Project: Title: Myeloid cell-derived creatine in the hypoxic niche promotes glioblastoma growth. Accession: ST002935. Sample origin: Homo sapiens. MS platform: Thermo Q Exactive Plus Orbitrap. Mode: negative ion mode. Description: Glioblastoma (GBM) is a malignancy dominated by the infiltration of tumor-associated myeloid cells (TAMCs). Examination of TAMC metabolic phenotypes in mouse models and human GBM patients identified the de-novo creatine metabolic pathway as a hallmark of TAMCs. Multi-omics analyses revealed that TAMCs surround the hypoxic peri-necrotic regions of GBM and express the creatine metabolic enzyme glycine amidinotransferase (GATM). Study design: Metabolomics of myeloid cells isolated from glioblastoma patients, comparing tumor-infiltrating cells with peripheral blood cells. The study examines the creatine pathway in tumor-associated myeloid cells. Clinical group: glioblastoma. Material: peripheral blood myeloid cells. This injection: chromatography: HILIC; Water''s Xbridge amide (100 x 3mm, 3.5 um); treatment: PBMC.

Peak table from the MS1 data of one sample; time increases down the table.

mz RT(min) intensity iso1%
257.1144 1.25 1.5e4 -
162.9399 1.28 2.9e4 -
220.9961 1.28 2.1e4 -
146.0822 1.28 1.9e4 -
171.0776 1.28 1.6e4 -
232.9249 1.31 3.1e4 -
120.0566 1.31 2.1e4 -
240.0807 1.31 2.1e4 -
119.0002 1.34 1.2e5 -
125.0434 1.34 2.4e4 -
119.0308 1.37 2.5e5 -
119.0441 1.37 4.4e4 -
89.9960 1.37 3.2e4 -
200.0234 1.37 2.9e4 -
174.9643 1.37 1.8e4 -
103.0036 1.37 1.7e4 -
61.0053 1.37 1.3e4 -
299.0063 1.41 3.1e4 -
157.0447 1.41 2.6e4 -
155.0827 1.41 1.4e4 -
65.9985 1.41 1.1e4 -
119.0179 1.44 1.4e5 -
118.8990 1.44 7.5e4 -
70.0128 1.44 1.4e4 -
119.1719 1.48 9.1e4 -
60.0195 1.48 8.8e4 -
269.2486 1.48 2.1e4 -
123.9019 1.48 1.9e4 -
134.0360 1.48 1.6e4 -
86.0000 1.50 2.0e4 -
94.0298 1.50 1.6e4 -
202.9876 1.50 1.6e4 -
61.0217 1.53 1.8e4 -
138.9876 1.53 1.7e4 -
100.0402 1.53 1.7e4 -
114.9341 1.56 1.7e4 -
173.0821 1.56 1.5e4 -
134.8652 1.60 3.1e4 -
66.0097 1.60 2.8e4 -
159.0857 1.60 2.3e4 -
